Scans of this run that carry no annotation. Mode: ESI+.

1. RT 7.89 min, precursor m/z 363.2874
121.0968=537
139.0697=530
149.0233=1261
149.1339=724
184.0666=671
208.1043=552
226.9492=761
303.2729=1284
308.0816=545
332.2531=687
347.3544=567
361.2459=612
363.2874=10000

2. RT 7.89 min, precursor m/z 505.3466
124.0942=208
138.0606=267
177.0600=557
184.0681=453
209.0819=320
211.0950=365
221.1139=225
223.1210=326
225.0821=287
233.1574=326
237.1095=4971
238.1068=875
247.1595=222
251.1174=302
251.1690=536
253.1330=291
279.1543=640
280.1462=249
293.1992=957
366.2718=216
426.4584=219
435.3404=204
445.3251=305
502.3649=264
502.4630=317
503.3008=652
503.3676=2695
505.3475=10000

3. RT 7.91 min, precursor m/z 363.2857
107.0512=462
109.1008=1125
111.0916=401
119.0919=434
131.0906=379
149.0273=451
151.1192=406
163.1515=367
273.2611=367
297.2592=373
303.2920=429
304.2407=473
304.2704=557
305.2881=406
332.2366=401
361.2957=367
363.2806=10000

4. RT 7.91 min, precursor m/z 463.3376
184.0722=83
195.1012=246
197.0186=88
197.0808=1006
209.1176=134
211.0939=91
225.1143=86
241.1864=92
269.2243=75
293.2085=1796
294.2085=405
381.3622=75
403.3207=102
460.3500=122
461.3379=237
463.3373=10000

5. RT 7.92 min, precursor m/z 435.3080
97.0728=447
119.0916=417
127.0340=506
145.1107=447
164.0764=406
193.0840=553
195.0838=435
195.1014=664
232.1260=411
264.2686=411
279.1964=735
293.2036=670
381.2179=447
388.3349=476
399.2857=464
432.3825=441
433.3270=10000
435.3081=8413

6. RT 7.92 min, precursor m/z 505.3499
237.1102=604
293.1538=453
293.2054=750
503.3671=10000
505.3499=7563

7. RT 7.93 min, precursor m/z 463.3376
121.1033=78
135.0052=86
135.1207=86
159.1173=81
166.0650=57
175.1035=61
183.0693=68
187.0035=55
187.1520=59
189.1631=113
195.1005=681
197.0759=304
205.0805=68
209.1111=109
211.0995=133
225.1120=72
237.1508=78
267.0391=57
291.2444=57
293.1287=81
293.2102=1039
294.2127=221
299.0544=78
305.2169=84
306.2209=65
333.2257=66
339.1777=62
402.3009=55
403.3257=92
404.3380=61
405.3037=66
421.2501=72
421.3126=57
461.3189=407
461.3581=301
463.3374=10000

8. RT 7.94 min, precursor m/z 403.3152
105.0654=322
117.9601=267
119.0627=203
148.0970=264
157.0209=197
184.0770=194
218.0310=194
223.1058=206
229.0913=255
247.1831=194
257.2173=194
264.2766=325
291.2732=241
338.9578=206
342.2583=235
400.2851=232
401.2473=264
401.3076=612
401.3349=479
403.3163=10000

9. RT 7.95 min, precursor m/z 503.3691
131.0887=161
136.0869=127
158.9674=142
195.0677=271
195.1068=170
209.0764=217
219.1912=119
223.1033=164
225.1104=139
233.1517=127
235.2070=191
237.1043=480
265.1050=119
277.2248=115
279.1564=144
293.2097=490
294.2166=287
296.0835=144
330.2516=125
335.2657=125
388.3076=112
415.2721=122
435.2961=135
444.3029=129
500.3766=140
501.3032=164
501.3502=286
501.3920=281
503.3676=10000

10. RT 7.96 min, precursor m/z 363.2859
121.1033=490
157.1113=578
163.0919=819
184.0672=551
303.2815=886
304.2643=947
305.2726=497
343.2888=483
361.2075=504
361.3072=10000
361.3853=752
363.2835=5801

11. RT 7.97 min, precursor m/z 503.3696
118.0839=248
126.1039=210
135.1114=251
149.1310=266
167.0762=254
185.1255=231
203.1154=287
209.0762=562
209.1145=222
211.1006=325
218.1265=334
237.0984=370
251.1297=237
253.1245=269
261.9000=222
273.1523=201
293.2069=686
305.1758=234
321.2301=373
345.3459=228
347.2229=201
361.2862=251
399.2625=231
433.3197=325
435.3263=260
485.3135=213
500.3822=322
501.3258=287
501.3629=438
503.3675=10000

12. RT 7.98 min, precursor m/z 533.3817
95.0880=398
97.1114=272
119.0848=318
153.1469=257
171.1011=257
181.0810=318
197.0794=406
206.1166=276
225.1112=410
239.0903=1164
244.1718=854
276.1562=322
276.1947=1654
277.1964=594
283.1736=268
293.2281=283
295.1526=299
309.1584=260
311.1492=264
363.2534=295
363.2873=429
365.2168=570
366.2079=257
366.2441=314
373.2905=260
375.2892=349
379.3160=287
407.3090=306
463.3529=463
464.3381=272
497.3563=456
530.3717=310
530.5361=360
531.4034=2209
533.3837=10000

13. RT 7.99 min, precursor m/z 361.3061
95.0917=390
119.0850=256
158.9654=445
179.1146=282
261.2730=256
302.2401=323
334.9572=264
361.3038=10000

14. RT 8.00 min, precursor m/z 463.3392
103.0285=138
153.0564=141
169.0449=231
183.0601=271
191.1801=148
195.0743=123
195.0973=363
196.0972=144
197.0688=383
211.0945=183
223.1217=173
225.1095=257
239.1278=132
251.1029=142
265.1610=171
265.1875=135
279.1917=194
293.2078=1170
294.2141=256
305.1952=231
307.2121=130
307.2395=189
321.2007=212
321.2385=256
332.3187=110
362.2859=124
405.2880=121
423.3008=123
461.3584=2732
463.3378=10000

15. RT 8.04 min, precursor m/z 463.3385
195.0982=457
225.1096=399
293.2094=674
305.2038=442
321.2481=331
427.3148=321
460.3288=882
461.3612=6426
463.3370=10000

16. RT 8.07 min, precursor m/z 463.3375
163.1463=245
181.0880=256
195.0957=446
197.0814=283
223.1324=296
291.1945=267
293.2061=850
319.2269=310
321.2378=278
335.2539=343
349.2756=431
461.3593=5781
463.3383=10000

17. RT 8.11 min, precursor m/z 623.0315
125.9948=559
184.0786=595
204.9722=472
247.9288=540
287.9485=527
289.9400=1117
290.9250=655
331.9543=1597
351.9570=1021
353.9543=547
373.9706=411
391.9819=558
393.9713=2199
395.9729=510
413.9784=1543
415.9177=443
415.9682=1415
455.9806=1821
457.9873=1019
475.9948=2027
477.9919=3192
478.9890=742
540.0051=10000
541.0072=1319
557.9465=466
558.0183=3243
558.9985=532
602.0182=442
621.4298=648
623.0321=9374

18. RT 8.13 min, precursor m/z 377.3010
96.0844=576
123.0764=756
123.1194=803
149.1310=509
150.1381=509
204.0079=482
236.2048=462
317.2882=616
359.3151=709
375.2528=569
375.3269=468
377.2991=10000

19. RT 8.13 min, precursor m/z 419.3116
146.9835=585
221.0562=503
321.1403=615
416.4326=701
417.2580=602
417.3336=10000
417.4163=645
419.3100=5132

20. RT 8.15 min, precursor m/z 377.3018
119.0863=338
165.0948=456
182.8887=389
189.1203=358
262.2148=353
317.2982=507
318.2880=456
319.3018=547
346.3082=614
375.2853=394
375.3164=1398
377.2979=10000

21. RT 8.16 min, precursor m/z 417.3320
107.0380=299
122.0685=358
151.0826=337
184.0672=721
187.1239=299
189.1284=308
217.1918=295
221.0328=291
309.2178=316
386.3349=291
415.3153=1028
415.3506=620
417.3320=10000

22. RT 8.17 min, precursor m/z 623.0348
125.9915=423
274.9321=557
287.9467=859
289.9399=597
291.9475=735
309.9488=429
311.9503=497
329.9454=771
331.9575=1250
333.9357=403
351.9607=1202
352.9408=444
354.9568=415
371.9656=699
373.9641=405
393.9701=2051
411.9828=619
413.9769=1626
414.9872=425
415.9748=1454
455.9417=625
455.9859=2201
457.9844=1001
475.9934=2622
476.9893=423
477.9893=3345
478.9817=757
539.8926=705
540.0074=10000
540.9482=509
540.9986=2033
558.0174=4442
559.0082=427
620.4343=897
621.4376=1214
623.0329=9091

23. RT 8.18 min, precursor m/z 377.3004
96.0896=409
193.0880=427
316.2796=527
318.2847=794
319.2785=841
362.2849=415
375.3211=10000
377.3003=6870

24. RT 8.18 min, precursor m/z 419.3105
97.0968=176
120.0829=216
146.9890=184
164.1227=178
221.0572=250
234.2164=176
417.2445=197
417.3295=4246
417.4334=367
419.3124=10000

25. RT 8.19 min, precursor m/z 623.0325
125.9927=493
184.0721=380
269.9422=574
287.9507=961
289.9431=565
290.9275=451
291.9362=468
311.9414=506
329.9628=424
331.9483=1256
333.9540=391
351.9553=585
353.9433=510
354.9344=510
373.9625=733
393.9659=1541
395.9637=677
411.9841=449
413.9754=1315
415.9684=1304
416.9648=445
455.9860=1724
456.9915=368
457.9833=739
475.9917=2664
476.9668=403
477.9869=3764
478.9862=640
540.0074=8002
541.0042=1008
558.0182=4063
558.9989=411
619.4349=502
620.4232=1320
621.4359=1336
623.0329=10000

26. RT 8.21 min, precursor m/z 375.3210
121.0979=282
149.1361=340
163.0899=378
186.1600=315
316.2446=378
318.2858=382
373.3106=412
375.3213=10000

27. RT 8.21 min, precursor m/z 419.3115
122.0784=165
146.9877=183
163.0706=473
164.0824=224
177.1725=162
184.0792=627
193.0885=169
239.1815=160
241.1986=155
321.1396=690
332.2181=181
361.3016=185
385.3381=162
401.3221=231
416.4050=188
417.2478=206
417.3341=2517
419.3115=10000

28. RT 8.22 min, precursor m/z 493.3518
211.0854=646
225.1096=9302
226.1132=870
239.1264=716
253.1447=652
427.3107=569
491.3369=763
491.3742=1017
493.3543=10000

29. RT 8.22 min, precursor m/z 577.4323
135.0099=264
183.0592=227
184.0712=231
197.1127=271
211.0965=489
251.1250=181
293.1718=209
293.2096=1703
294.2190=313
295.1813=339
305.1632=322
305.2091=2512
306.2075=632
307.2106=249
309.1115=196
309.1308=247
309.1980=908
310.1655=225
310.2093=322
311.1916=185
311.2231=273
325.1458=231
376.2885=192
379.2516=352
391.2780=196
392.2886=194
403.3214=271
405.2506=187
417.3318=225
433.2740=227
465.3131=298
517.3804=399
574.4931=236
575.3109=346
575.4276=4084
577.4291=10000

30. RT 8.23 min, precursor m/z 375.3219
96.0864=377
215.1734=403
225.2026=351
234.2074=351
317.2564=346
318.2866=911
345.2843=445
375.3222=10000

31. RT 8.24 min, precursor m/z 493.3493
225.1103=6895
226.1127=637
491.3404=298
491.3736=362
493.3478=10000

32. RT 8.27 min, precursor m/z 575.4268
95.0313=112
175.0363=115
183.0515=116
184.0713=112
187.0740=104
225.0916=119
260.1469=104
293.2075=2418
294.2089=491
295.1483=119
305.2076=2585
306.2119=749
307.1927=887
308.1921=197
309.1732=612
323.1467=124
351.2280=108
353.1955=119
375.2767=124
377.2934=121
389.2881=104
417.3255=148
437.2853=121
459.3216=116
461.3205=110
489.3014=107
505.3324=127
517.3973=118
537.3401=104
572.3352=128
573.1906=104
573.3336=110
573.4176=606
573.5460=240
575.4276=10000

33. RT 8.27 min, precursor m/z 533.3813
117.0300=388
137.1252=400
145.0313=2222
146.0282=406
177.0583=5288
197.0757=429
203.1342=429
205.1218=714
207.1028=476
211.0331=574
213.0669=453
234.1459=441
235.1306=534
237.1115=823
251.1214=435
252.1245=458
253.1425=447
261.1788=818
265.1082=534
265.1422=3120
293.1192=453
293.2102=3853
294.2122=1410
307.1443=429
307.1988=789
325.2654=418
331.2675=516
345.2319=418
361.3055=534
405.2861=580
475.3738=499
530.3756=551
530.4976=458
531.3987=9023
531.4897=551
533.3860=10000

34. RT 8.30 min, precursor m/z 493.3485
223.1311=616
225.1063=1300
293.2066=1121
294.2139=519
491.2620=421
491.3689=10000
493.3519=6514

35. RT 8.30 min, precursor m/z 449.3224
111.0847=385
115.0418=471
121.1095=587
145.1006=995
153.0499=770
183.0587=403
184.0731=552
193.0848=1317
203.1750=460
208.1655=443
221.2094=431
445.3695=437
447.3408=1260
447.3889=1168
449.3204=10000

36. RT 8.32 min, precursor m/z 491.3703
121.1054=61
125.0616=80
158.9673=107
175.0661=59
183.0621=102
195.1040=133
197.0326=61
197.0794=277
202.0946=61
203.0802=68
223.1294=455
225.1128=579
226.1141=131
226.9527=74
251.1627=59
263.2408=62
265.1813=97
293.1628=90
293.2065=617
294.2052=87
305.2078=65
321.2372=386
323.2118=123
333.2489=70
335.2525=133
347.2616=62
375.3572=59
401.3280=63
403.2824=62
403.3118=63
417.3253=65
431.3468=71
455.3408=61
489.3373=343
489.3890=395
491.3691=10000

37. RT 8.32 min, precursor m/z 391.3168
95.0820=452
147.0762=310
149.0203=1002
151.1205=333
161.1242=435
164.1091=306
171.0497=315
181.1478=302
184.0805=638
219.1061=337
236.2335=364
264.2682=740
332.3008=350
333.2936=501
333.3206=563
359.2802=297
376.3604=302
389.1568=324
389.2510=603
389.3166=302
389.3432=470
391.3196=10000

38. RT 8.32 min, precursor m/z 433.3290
121.0952=190
182.8898=155
184.8907=360
229.0509=205
249.1388=153
414.2952=183
414.3258=196
430.4469=177
431.2244=238
431.3457=2861
431.4256=277
433.3261=10000

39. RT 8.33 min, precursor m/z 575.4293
135.0071=111
223.1327=114
239.0890=183
249.1385=148
263.1645=135
279.1963=112
292.1790=115
293.2068=1205
294.2222=240
295.1871=232
295.2289=175
305.1188=134
305.1673=320
305.2077=1729
306.2094=195
307.1301=205
307.1867=2133
308.1890=369
309.1472=509
309.1811=246
329.3109=117
333.2482=118
336.1324=123
377.2562=183
417.3282=219
430.9299=115
433.3123=117
433.3538=177
441.3236=226
465.3123=117
490.3724=109
517.3853=155
558.3873=123
572.3899=112
573.4187=443
575.4274=10000

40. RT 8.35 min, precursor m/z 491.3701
125.0994=142
149.1003=182
169.0801=157
181.0838=207
183.0632=365
185.1310=149
197.0757=227
202.0949=556
209.1184=133
211.0995=475
225.1189=435
239.1220=230
247.1746=135
253.1371=162
265.1757=252
277.1880=153
279.1957=334
281.2112=131
293.2044=1004
294.1717=142
294.2148=452
305.1570=212
307.2232=210
319.2226=207
321.2531=196
322.2001=131
333.2088=245
345.2946=153
347.2704=281
361.2750=209
417.3196=157
433.3248=270
488.3226=160
488.3755=158
489.3883=1511
491.3702=10000

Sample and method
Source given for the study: animalia
Instrument: maXis
Preparation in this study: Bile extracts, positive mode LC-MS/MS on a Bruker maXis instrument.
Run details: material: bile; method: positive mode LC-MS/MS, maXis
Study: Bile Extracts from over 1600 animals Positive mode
